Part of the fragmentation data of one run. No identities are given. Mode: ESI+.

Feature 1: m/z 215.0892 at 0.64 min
86.094,0.122 116.052,0.142 116.070,1.000 135.067,0.127 147.021,0.102 174.071,0.171 187.112,0.102 194.039,0.283 197.151,0.161 200.087,0.088 211.010,0.112 215.088,0.224

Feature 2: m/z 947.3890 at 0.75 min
138.054,0.117 168.064,0.083 186.080,0.269 204.086,1.000 205.092,0.106 353.182,0.117 356.864,0.092 366.144,0.172 436.940,0.095 506.550,0.097 600.929,0.083 601.151,0.080 644.010,0.129 720.179,0.095 760.055,0.109 793.191,0.106 799.236,0.106 852.195,0.086

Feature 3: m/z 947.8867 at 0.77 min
96.002,0.099 126.052,0.126 138.052,0.264 144.063,0.137 150.057,0.082 186.075,0.228 204.057,0.126 204.088,1.000 246.148,0.071 324.163,0.088 443.498,0.080 506.917,0.102 586.293,0.080 622.029,0.104 650.904,0.077 707.961,0.099 720.931,0.074 789.391,0.096

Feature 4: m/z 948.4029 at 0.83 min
126.055,0.190 138.060,0.073 163.050,0.067 168.066,0.106 186.077,0.069 204.061,0.087 204.086,1.000 246.144,0.064 362.034,0.064 399.930,0.062 530.944,0.062 632.052,0.069 633.169,0.062 697.849,0.064 761.793,0.069 766.679,0.062 809.467,0.078 895.422,0.078

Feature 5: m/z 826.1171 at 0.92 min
146.063,0.046 159.090,0.034 186.967,0.024 188.070,0.253 189.074,0.056 205.098,0.167 206.102,0.036 245.939,0.035 373.974,0.026 475.995,0.027 511.094,0.029 540.001,0.101 558.018,0.027 621.933,0.040 622.030,1.000 623.035,0.119 624.035,0.038 644.032,0.032

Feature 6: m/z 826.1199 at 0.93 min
118.068,0.042 188.069,0.250 189.075,0.025 203.053,0.041 205.096,0.264 206.100,0.040 243.939,0.021 285.951,0.021 455.990,0.054 475.990,0.051 477.983,0.049 540.008,0.028 558.011,0.036 621.930,0.055 622.030,1.000 623.034,0.198 624.039,0.022 644.016,0.042

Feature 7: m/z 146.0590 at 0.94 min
86.954,0.054 87.019,0.043 91.053,0.089 99.045,0.103 101.049,0.052 104.009,0.054 104.047,0.043 118.067,0.454 119.061,0.038 122.020,0.067 123.021,0.051 127.037,0.048 128.044,0.048 129.008,0.044 134.027,0.069 138.865,0.046 144.073,0.066 146.060,1.000

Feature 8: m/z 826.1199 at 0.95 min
146.058,0.036 159.094,0.026 188.071,0.273 203.049,0.026 205.097,0.246 206.099,0.038 289.942,0.021 290.926,0.022 455.984,0.019 475.998,0.021 477.985,0.033 540.005,0.059 558.008,0.019 621.931,0.021 622.027,1.000 623.028,0.102 624.038,0.019 644.022,0.045

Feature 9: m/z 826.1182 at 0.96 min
144.079,0.054 188.070,0.296 189.073,0.050 205.098,0.354 206.098,0.023 245.939,0.020 246.927,0.019 331.951,0.023 393.971,0.027 457.995,0.023 477.983,0.023 540.008,0.078 558.019,0.027 621.950,0.044 622.029,1.000 623.030,0.162 624.050,0.028 644.012,0.030

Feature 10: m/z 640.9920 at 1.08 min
159.022,0.604 199.955,0.358 212.914,0.924 246.899,0.396 272.126,0.490 345.823,0.660 354.135,0.358 359.905,0.358 403.425,0.585 433.825,0.453 454.052,1.000 457.994,0.490 458.957,0.453 505.794,0.547 545.270,0.453 573.956,0.396 615.104,0.358 637.977,0.415

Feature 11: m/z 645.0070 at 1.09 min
126.053,0.269 288.891,0.167 329.099,0.204 378.075,0.250 384.957,0.185 453.898,0.176 482.947,0.204 507.311,0.241 519.040,0.241 532.119,0.194 539.589,0.204 559.165,0.213 571.495,0.334 575.896,0.222 579.561,0.250 602.737,0.361 621.921,0.389 645.012,1.000

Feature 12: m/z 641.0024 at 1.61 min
210.920,0.364 250.863,0.491 373.967,0.400 375.990,0.400 383.384,0.509 398.875,0.527 402.045,0.400 447.336,0.909 466.896,0.436 507.943,0.364 509.379,0.527 514.739,0.545 518.677,0.364 552.151,0.509 552.791,0.364 602.016,1.000 622.033,0.455 640.995,0.636

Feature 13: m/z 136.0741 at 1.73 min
105.034,0.197 116.001,0.056 116.934,0.040 116.982,0.066 117.040,0.051 122.877,0.056 124.990,0.081 136.074,1.000

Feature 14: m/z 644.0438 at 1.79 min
154.148,0.441 185.956,0.576 222.075,0.407 277.901,0.390 337.112,0.407 372.419,0.475 445.151,0.508 455.894,0.441 478.966,0.441 510.811,0.508 524.747,0.441 585.948,0.508 587.188,0.407 595.013,0.407 602.031,0.932 603.048,0.780 640.973,0.424 641.004,1.000

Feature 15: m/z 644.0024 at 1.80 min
230.096,0.079 236.989,0.079 244.131,0.079 337.108,0.084 356.676,0.102 394.048,0.069 410.810,0.084 415.331,0.076 431.207,0.081 442.499,0.063 446.225,0.058 462.012,0.074 470.551,0.079 476.525,0.089 518.003,0.173 602.017,0.096 629.121,0.066 644.012,1.000

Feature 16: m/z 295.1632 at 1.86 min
86.098,0.085 113.136,0.099 122.069,0.082 130.030,0.070 136.020,0.090 136.076,1.000 137.133,0.101 150.077,0.239 155.106,0.065 157.047,0.082 162.970,0.076 233.220,0.073 246.023,0.085 267.887,0.062 272.931,0.132 276.220,0.087 278.126,0.093 295.166,0.149

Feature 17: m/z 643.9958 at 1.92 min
121.028,0.788 123.054,0.727 144.069,1.000 204.088,0.697 215.139,0.758 301.160,0.727 397.114,0.697 428.666,0.788 442.965,0.727 452.442,0.879 485.498,0.970 501.122,0.788 514.080,0.940 534.267,0.970 574.194,0.697 602.022,0.940 622.042,0.697 640.991,0.697

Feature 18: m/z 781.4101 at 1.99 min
169.095,0.151 187.106,0.392 199.107,0.122 204.090,0.080 258.141,0.131 339.214,0.151 355.195,0.092 356.193,0.199 367.197,0.100 404.092,0.080 499.293,0.102 519.416,0.085 553.297,0.173 595.310,0.095 622.014,0.092 742.133,0.083 748.812,0.109 781.406,1.000

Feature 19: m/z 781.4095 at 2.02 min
116.862,0.060 141.104,0.099 168.065,0.068 187.108,0.431 199.109,0.103 201.123,0.061 229.121,0.096 278.149,0.076 328.146,0.051 355.196,0.131 367.160,0.055 367.188,0.057 469.195,0.047 553.296,0.210 595.312,0.112 596.317,0.077 659.176,0.060 781.410,1.000

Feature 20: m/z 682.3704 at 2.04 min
126.052,0.102 141.101,0.167 167.034,0.106 204.084,0.143 248.176,0.113 266.150,0.133 369.662,0.089 406.321,0.116 416.446,0.113 425.517,0.109 445.007,0.136 466.265,0.242 474.120,0.113 496.278,0.106 496.604,0.102 519.619,0.102 569.593,0.119 682.381,1.000

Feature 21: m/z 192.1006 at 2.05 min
116.003,0.071 116.968,0.069 122.097,0.069 128.069,0.064 128.985,0.069 134.058,0.039 135.039,0.078 150.091,0.142 150.939,0.049 152.910,0.044 167.977,0.110 169.957,0.147 170.966,0.078 174.032,0.069 184.966,0.061 185.996,0.069 192.102,1.000

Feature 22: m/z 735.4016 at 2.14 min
141.102,0.124 169.098,0.263 169.132,0.048 195.112,0.091 199.105,0.045 256.125,0.053 266.151,0.067 266.189,0.065 267.148,0.057 274.141,0.169 293.949,0.044 294.183,0.064 365.217,0.123 371.192,0.861 372.195,0.196 462.273,0.100 731.953,0.051 735.406,1.000

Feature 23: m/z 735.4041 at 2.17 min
141.105,0.050 169.098,0.115 177.089,0.042 195.109,0.043 266.152,0.172 267.150,0.054 274.142,0.201 294.179,0.100 337.220,0.067 365.216,0.151 366.224,0.046 371.194,0.749 372.193,0.127 373.199,0.050 462.275,0.042 463.269,0.034 664.367,0.062 735.407,1.000

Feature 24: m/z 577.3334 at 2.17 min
126.051,0.092 141.100,0.370 150.096,0.117 169.098,0.323 197.131,0.150 213.122,1.000 214.118,0.128 238.156,0.125 266.154,0.267 337.221,0.262 339.220,0.097 353.999,0.092 365.218,0.201 366.219,0.195 371.117,0.095 376.978,0.081 401.950,0.089 577.337,0.691

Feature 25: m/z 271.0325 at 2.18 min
92.050,0.424 108.044,0.187 116.026,0.160 118.047,0.063 120.059,0.061 156.011,1.000 157.013,0.099 162.995,0.072 177.974,0.063 193.037,0.080 196.019,0.061 203.037,0.094 205.038,0.058 237.111,0.063 244.175,0.088 245.090,0.091 252.099,0.091 271.029,0.989

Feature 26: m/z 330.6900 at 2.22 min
111.098,0.094 116.070,0.256 127.087,0.627 136.075,0.214 149.057,0.217 155.033,0.094 155.083,0.279 156.012,0.202 213.125,1.000 214.128,0.148 217.071,0.108 224.133,0.134 240.128,0.105 252.134,0.296 291.273,0.105 293.015,0.122 294.182,0.162 308.024,0.234

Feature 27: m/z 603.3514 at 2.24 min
167.118,0.168 169.133,0.095 195.118,0.056 197.125,0.085 213.124,0.397 216.092,0.068 264.946,0.056 294.176,0.121 337.105,0.451 363.009,0.058 363.241,0.118 365.001,0.077 391.233,0.435 409.254,0.064 412.677,0.056 506.299,0.165 601.298,0.056 603.355,1.000

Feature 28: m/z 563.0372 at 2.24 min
156.012,0.078 166.993,0.030 244.095,0.031 271.027,0.054 289.998,0.034 292.952,0.039 293.013,1.000 293.985,0.044 294.027,0.118 295.004,0.091 311.025,0.137 365.216,0.036 395.777,0.037 399.139,0.028 405.770,0.031 407.159,0.038 428.698,0.035 455.542,0.051

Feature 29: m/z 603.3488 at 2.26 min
126.057,0.091 138.055,0.062 144.063,0.064 167.117,0.069 195.108,0.153 213.120,0.388 214.125,0.059 294.182,0.115 295.186,0.097 363.234,0.134 372.151,0.056 385.477,0.080 391.234,0.302 432.015,0.059 472.701,0.061 506.300,0.256 507.297,0.193 603.349,1.000

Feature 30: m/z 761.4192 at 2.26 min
127.088,0.192 155.079,0.148 217.118,0.358 294.186,0.169 314.172,0.660 315.176,0.369 349.198,0.158 371.189,0.091 391.238,0.158 420.148,0.112 420.259,0.104 448.253,0.156 494.079,0.104 523.739,0.088 598.967,0.094 606.925,0.120 607.344,0.174 761.419,1.000

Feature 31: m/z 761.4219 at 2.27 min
155.079,0.180 195.108,0.221 217.115,0.151 252.132,0.113 314.171,0.671 315.159,0.084 317.172,0.094 349.183,0.168 377.136,0.091 391.235,0.096 420.260,0.180 446.876,0.099 448.259,0.228 487.012,0.118 545.298,0.087 593.644,0.082 607.344,0.216 761.418,1.000

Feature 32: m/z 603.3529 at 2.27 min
144.072,0.069 179.122,0.057 195.109,0.116 199.108,0.055 204.085,0.082 213.124,0.416 217.091,0.055 294.179,0.166 337.105,0.072 363.238,0.099 391.237,0.122 392.238,0.086 420.673,0.057 425.076,0.059 457.103,0.070 506.298,0.361 507.296,0.161 603.352,1.000

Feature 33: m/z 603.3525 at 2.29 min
98.061,0.053 112.085,0.055 167.119,0.107 195.112,0.133 203.053,0.057 204.087,0.062 213.124,0.383 214.124,0.100 294.184,0.087 363.192,0.065 363.237,0.075 391.229,0.145 400.209,0.055 437.203,0.058 506.287,0.210 507.311,0.067 508.086,0.060 603.349,1.000

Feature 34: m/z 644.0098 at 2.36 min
167.082,0.087 187.108,0.087 215.141,0.131 240.132,0.095 314.021,0.093 323.096,0.098 331.969,0.082 351.370,0.095 392.086,0.150 405.298,0.076 477.471,0.095 482.149,0.120 526.706,0.082 602.014,0.139 622.031,0.125 641.021,0.123 642.354,0.076 644.005,1.000

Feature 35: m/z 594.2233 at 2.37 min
126.058,0.068 138.059,0.087 168.074,0.064 177.050,0.066 186.010,0.070 233.122,0.068 326.087,0.068 410.669,0.077 420.156,0.070 421.237,0.092 423.090,0.077 461.181,0.160 464.172,0.075 474.976,0.064 494.359,0.064 521.197,0.213 521.703,0.299 594.228,1.000

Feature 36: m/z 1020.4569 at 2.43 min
204.086,0.215 213.125,0.662 214.125,0.218 270.146,0.133 301.130,0.519 371.204,0.130 394.173,0.157 504.216,0.188 525.210,0.126 605.265,0.154 622.021,0.143 671.310,0.297 672.320,0.174 692.380,0.123 874.398,0.464 875.400,0.218 891.529,0.123 1020.452,1.000

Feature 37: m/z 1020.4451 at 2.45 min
155.083,0.096 204.080,0.178 213.124,0.536 214.125,0.087 257.139,0.135 301.133,0.100 371.189,0.104 372.196,0.102 557.268,0.091 621.485,0.089 671.334,0.124 830.997,0.082 833.827,0.107 874.375,0.164 874.422,0.122 875.379,0.160 876.397,0.084 1020.458,1.000

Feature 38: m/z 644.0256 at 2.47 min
145.053,0.438 223.059,0.370 246.990,0.438 423.231,0.356 437.095,0.507 472.914,0.356 511.450,0.466 571.279,0.343 598.131,0.384 601.986,0.411 602.022,0.370 610.722,0.356 620.758,0.356 640.890,0.479 641.000,1.000 641.492,0.384 642.344,0.466 642.385,0.425

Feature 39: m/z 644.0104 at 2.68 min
124.084,0.082 161.107,0.088 167.085,0.088 358.832,0.132 384.140,0.103 384.961,0.094 387.005,0.085 412.958,0.079 424.411,0.094 430.965,0.106 465.008,0.103 519.903,0.088 531.114,0.120 534.108,0.094 571.672,0.091 599.055,0.085 602.018,0.114 644.007,1.000

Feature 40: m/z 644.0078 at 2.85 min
100.948,0.076 167.120,0.065 202.019,0.078 215.136,0.061 248.998,0.102 274.091,0.069 306.112,0.058 321.162,0.065 358.942,0.063 410.940,0.071 419.937,0.074 465.290,0.080 495.080,0.082 582.022,0.065 595.233,0.063 636.261,0.061 641.451,0.076 644.012,1.000

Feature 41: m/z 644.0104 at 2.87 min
221.149,0.051 247.931,0.048 253.033,0.057 276.929,0.056 285.171,0.047 363.136,0.051 414.216,0.051 454.211,0.062 455.671,0.062 492.145,0.053 568.608,0.062 570.247,0.064 584.159,0.051 596.414,0.051 597.064,0.070 602.027,0.141 602.155,0.048 644.009,1.000

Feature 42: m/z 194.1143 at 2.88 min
111.075,0.113 120.082,0.084 126.032,0.067 135.045,0.374 140.142,0.078 151.038,0.072 153.025,0.101 161.060,0.075 170.998,0.093 175.026,0.049 182.039,0.087 192.230,0.055 194.118,1.000

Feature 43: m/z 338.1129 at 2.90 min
84.080,0.299 93.033,0.276 127.033,0.311 156.974,0.287 164.069,0.736 168.031,0.333 182.076,1.000 188.051,0.311 203.905,0.276 230.978,0.380 235.117,0.322 241.103,0.276 251.066,0.322 257.098,0.333 259.955,0.311 262.060,0.333 315.151,0.368 320.178,0.368

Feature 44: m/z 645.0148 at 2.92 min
89.105,0.608 203.095,0.627 205.101,0.510 233.999,0.647 319.042,0.589 341.204,0.745 345.084,0.510 347.218,0.627 380.442,0.569 408.503,0.529 435.364,0.647 472.515,0.882 482.923,1.000 520.971,0.549 572.142,0.549 609.185,0.589 635.283,0.745 642.064,0.686

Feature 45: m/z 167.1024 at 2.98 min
82.028,0.068 84.959,1.000 102.968,0.090 125.987,0.320 126.053,0.061 126.948,0.049 143.997,0.434 162.005,0.124

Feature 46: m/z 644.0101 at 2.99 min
124.001,0.113 168.065,0.074 203.101,0.074 209.096,0.080 253.131,0.064 285.913,0.064 340.152,0.064 377.083,0.067 403.171,0.087 458.834,0.083 497.483,0.085 528.054,0.099 549.107,0.078 586.906,0.076 596.006,0.074 641.013,0.182 641.663,0.074 644.013,1.000

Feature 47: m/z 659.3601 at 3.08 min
157.059,0.111 157.094,0.067 226.164,0.089 229.108,0.069 229.151,0.198 305.136,0.067 333.140,0.141 355.169,0.069 374.218,0.069 464.853,0.083 472.297,0.127 506.803,0.077 549.986,0.077 602.031,0.075 641.015,0.103 651.534,0.075 656.381,0.071 659.358,1.000

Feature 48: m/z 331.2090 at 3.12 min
86.098,0.070 96.090,0.039 137.094,0.036 139.004,0.040 141.003,0.041 144.014,0.030 149.058,0.101 149.133,0.030 168.052,0.032 203.109,0.034 240.957,0.034 250.077,0.032 293.152,0.031 298.999,0.047 322.841,0.047 329.110,0.054 329.195,0.182 331.210,1.000

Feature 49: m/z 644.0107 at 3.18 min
207.055,0.036 228.912,0.036 249.982,0.042 294.932,0.043 310.994,0.047 312.108,0.047 337.198,0.037 376.980,0.046 379.197,0.037 412.204,0.073 470.776,0.055 486.187,0.037 568.953,0.037 602.027,0.045 619.033,0.040 640.986,0.101 641.517,0.103 644.007,1.000

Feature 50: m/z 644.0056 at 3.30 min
225.032,0.087 245.935,0.081 249.122,0.093 249.276,0.084 302.004,0.084 324.994,0.103 337.113,0.106 393.963,0.087 398.965,0.081 427.044,0.097 494.835,0.084 553.416,0.112 576.676,0.097 591.944,0.093 600.767,0.093 641.020,0.122 641.504,0.090 644.013,1.000

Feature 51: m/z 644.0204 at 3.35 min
222.965,0.734 265.142,0.547 290.221,0.437 361.198,0.453 379.069,0.469 403.489,0.516 446.095,0.437 454.745,0.453 463.465,0.453 517.470,0.469 518.100,0.437 541.628,0.484 543.076,0.672 560.080,0.500 562.877,0.437 602.014,1.000 640.464,0.687 640.996,0.859

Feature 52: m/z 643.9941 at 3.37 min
133.017,0.500 255.112,0.484 267.906,0.500 321.945,0.531 322.651,0.484 324.925,0.453 355.104,0.438 457.978,0.656 462.820,0.500 477.918,0.484 481.289,0.469 497.021,0.438 549.208,0.422 572.087,0.531 578.063,0.453 594.042,0.500 601.621,0.562 602.021,1.000

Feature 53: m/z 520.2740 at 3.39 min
116.983,0.108 145.080,0.141 169.020,0.092 204.046,0.177 204.084,0.079 223.142,0.098 272.139,0.121 292.877,0.118 303.170,0.098 317.138,0.105 333.165,0.131 342.128,0.085 404.093,0.105 431.387,0.098 473.043,0.167 503.439,0.092 518.196,0.105 520.277,1.000

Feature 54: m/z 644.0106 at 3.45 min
272.027,0.090 289.017,0.090 296.022,0.093 306.211,0.093 311.863,0.096 344.888,0.103 408.904,0.116 417.681,0.106 424.097,0.096 446.019,0.100 455.975,0.096 471.737,0.100 497.742,0.093 548.224,0.122 580.979,0.138 602.010,0.093 641.343,0.119 644.013,1.000

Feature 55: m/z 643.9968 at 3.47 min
116.070,0.723 152.037,0.431 239.009,0.477 297.011,0.462 328.954,0.492 447.200,0.446 450.897,0.508 485.528,0.615 500.969,0.508 520.340,0.508 531.021,0.446 555.227,0.508 579.944,0.415 602.014,1.000 606.242,0.431 625.232,0.477 641.350,0.585 642.017,0.415

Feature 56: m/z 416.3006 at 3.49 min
102.052,0.075 120.083,0.077 125.099,0.072 162.113,0.072 169.980,0.067 195.077,0.072 221.128,0.067 250.071,0.075 258.031,0.100 283.105,0.082 308.884,0.085 325.761,0.077 331.148,0.090 333.158,0.069 339.213,0.072 346.367,0.077 348.013,0.077 416.302,1.000

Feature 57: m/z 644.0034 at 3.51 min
84.071,0.072 267.930,0.072 325.011,0.097 359.005,0.116 367.222,0.072 431.311,0.080 437.078,0.072 546.899,0.077 551.564,0.072 580.812,0.072 605.223,0.086 612.692,0.091 622.034,0.116 641.248,0.072 641.404,0.102 642.310,0.099 642.349,0.075 644.011,1.000

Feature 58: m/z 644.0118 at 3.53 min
120.079,0.066 177.021,0.073 192.984,0.078 285.202,0.090 320.126,0.061 328.156,0.056 349.098,0.073 351.978,0.064 375.057,0.059 480.578,0.073 507.120,0.056 517.999,0.059 543.957,0.061 549.729,0.098 549.868,0.086 554.610,0.078 640.999,0.135 644.010,1.000

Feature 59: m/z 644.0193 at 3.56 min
76.039,0.673 220.977,0.694 230.879,0.530 235.120,0.632 243.945,0.530 362.011,0.612 364.931,0.530 372.217,0.530 382.911,0.571 414.128,0.551 440.148,0.530 479.977,0.612 495.265,0.530 514.381,0.530 571.213,0.673 602.033,0.653 641.542,0.653 642.019,1.000

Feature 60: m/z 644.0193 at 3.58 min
153.099,0.744 185.132,0.628 222.964,0.674 306.912,0.697 351.880,0.744 363.045,0.697 373.922,0.697 376.840,0.605 438.008,0.790 447.392,0.605 457.056,0.674 488.499,0.860 498.170,0.674 557.958,0.674 600.963,0.697 622.039,0.767 625.252,0.651 641.008,1.000

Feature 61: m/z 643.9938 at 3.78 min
129.102,0.786 141.091,0.738 172.087,0.857 185.143,0.715 294.764,0.715 300.673,0.715 331.097,0.715 363.259,0.738 378.889,1.000 416.356,0.715 421.958,0.762 439.001,0.976 472.991,1.000 503.979,0.882 572.651,0.762 582.225,0.976 601.028,0.738 641.724,0.738

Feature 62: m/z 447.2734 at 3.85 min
110.058,0.076 131.087,0.094 136.069,0.068 193.123,0.068 264.141,0.070 287.162,0.073 328.878,0.094 328.939,0.115 363.919,0.068 370.978,0.097 373.653,0.097 390.104,0.076 393.976,0.089 400.916,0.081 402.101,0.091 424.972,0.084 445.298,0.081 447.270,1.000

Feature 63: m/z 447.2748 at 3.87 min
131.078,0.695 148.119,0.565 169.075,0.717 179.016,0.543 243.122,0.630 297.069,0.652 323.276,0.913 339.102,1.000 339.192,0.565 339.262,0.652 344.664,0.805 355.899,0.695 359.946,0.543 373.022,0.608 385.711,0.805 430.313,0.608 431.269,0.695 442.998,0.608

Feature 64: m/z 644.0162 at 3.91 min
115.963,0.083 167.956,0.117 243.151,0.096 246.285,0.102 286.955,0.123 287.004,0.108 301.243,0.102 331.249,0.102 332.259,0.089 386.944,0.086 456.321,0.130 476.061,0.102 483.230,0.086 546.985,0.114 552.570,0.130 577.249,0.096 622.029,0.099 644.015,1.000

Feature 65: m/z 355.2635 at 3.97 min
86.097,0.090 95.084,0.141 107.085,0.082 133.086,0.093 151.007,0.085 155.146,0.104 159.114,0.144 191.146,0.099 195.114,0.127 197.131,0.082 215.165,0.088 231.082,0.082 246.977,0.090 264.884,0.085 303.186,0.116 319.144,0.082 353.260,0.102 355.265,1.000

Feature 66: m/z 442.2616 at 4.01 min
75.026,0.081 79.057,0.091 85.027,0.097 97.102,0.094 117.997,0.097 119.078,0.081 133.101,0.127 141.128,0.094 144.099,0.101 145.105,0.130 150.066,0.084 340.107,0.084 351.966,0.201 358.126,0.120 365.168,0.123 380.926,0.107 413.668,0.088 442.257,1.000

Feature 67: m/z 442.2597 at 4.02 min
85.028,0.124 99.026,0.071 119.086,0.097 132.096,0.064 162.916,0.062 186.974,0.066 193.195,0.073 218.079,0.066 242.102,0.091 248.039,0.062 265.099,0.064 268.258,0.068 359.061,0.075 369.085,0.071 381.085,0.064 392.278,0.077 440.245,0.079 442.263,1.000

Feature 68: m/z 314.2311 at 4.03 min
85.029,0.137 94.033,0.089 94.071,0.092 105.046,0.153 109.069,0.108 134.990,0.080 135.122,0.111 149.059,1.000 150.068,0.341 210.918,0.096 232.999,0.083 254.094,0.086 257.004,0.096 271.142,0.105 277.225,0.086 291.000,0.108 310.091,0.076 314.227,0.646

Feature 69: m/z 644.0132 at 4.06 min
166.093,0.068 186.090,0.066 250.141,0.079 289.144,0.071 331.143,0.110 349.125,0.066 374.733,0.071 390.682,0.092 397.304,0.121 411.077,0.071 422.103,0.092 457.986,0.089 506.770,0.084 517.317,0.071 564.515,0.094 589.860,0.068 624.240,0.110 644.014,1.000

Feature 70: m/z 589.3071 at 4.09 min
164.073,0.115 180.930,0.079 211.121,0.099 255.113,0.087 333.178,0.156 343.166,1.000 344.167,0.207 345.180,0.118 346.190,0.168 407.217,0.125 411.219,0.089 464.217,0.339 465.221,0.238 466.229,0.264 467.235,0.123 509.192,0.087 587.297,0.166 589.305,0.483

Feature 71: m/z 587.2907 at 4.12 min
195.086,0.125 225.135,0.254 327.170,0.122 334.188,0.146 343.167,1.000 344.174,0.209 346.193,0.432 347.202,0.202 392.198,0.164 438.094,0.143 462.196,0.185 463.211,0.432 464.224,0.732 465.224,0.362 466.226,0.136 509.190,0.136 585.283,0.230 587.283,0.537

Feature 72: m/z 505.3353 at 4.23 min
118.093,0.010 175.132,0.010 210.130,0.011 225.859,0.013 228.985,0.011 300.017,0.011 310.985,0.014 316.050,0.011 339.976,0.013 371.034,0.016 442.427,0.010 448.419,0.014 449.074,0.015 453.235,0.011 460.193,0.016 483.042,0.013 503.322,0.018 505.333,1.000

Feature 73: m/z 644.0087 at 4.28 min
85.064,0.069 135.009,0.077 143.117,0.069 151.982,0.069 206.983,0.106 236.205,0.074 249.913,0.085 286.114,0.077 311.123,0.082 313.063,0.072 335.162,0.072 446.233,0.088 466.053,0.072 538.590,0.090 552.281,0.085 601.017,0.098 613.644,0.096 644.015,1.000

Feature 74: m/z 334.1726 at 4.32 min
99.046,0.424 147.115,0.294 164.018,0.306 213.970,0.400 219.140,0.329 225.160,0.353 227.211,0.376 228.154,0.365 246.163,0.329 255.156,1.000 257.104,0.329 277.101,0.294 285.169,0.859 289.129,0.447 294.022,0.353 322.922,0.353 325.022,0.282 334.173,0.588

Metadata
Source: Homo sapiens
Instrument: impact
Extract: ethanol-water (9:1)
Clinical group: healthy
Method: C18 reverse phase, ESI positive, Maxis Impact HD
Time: day 0
Material: feces
Dataset: Malawi Legume Study
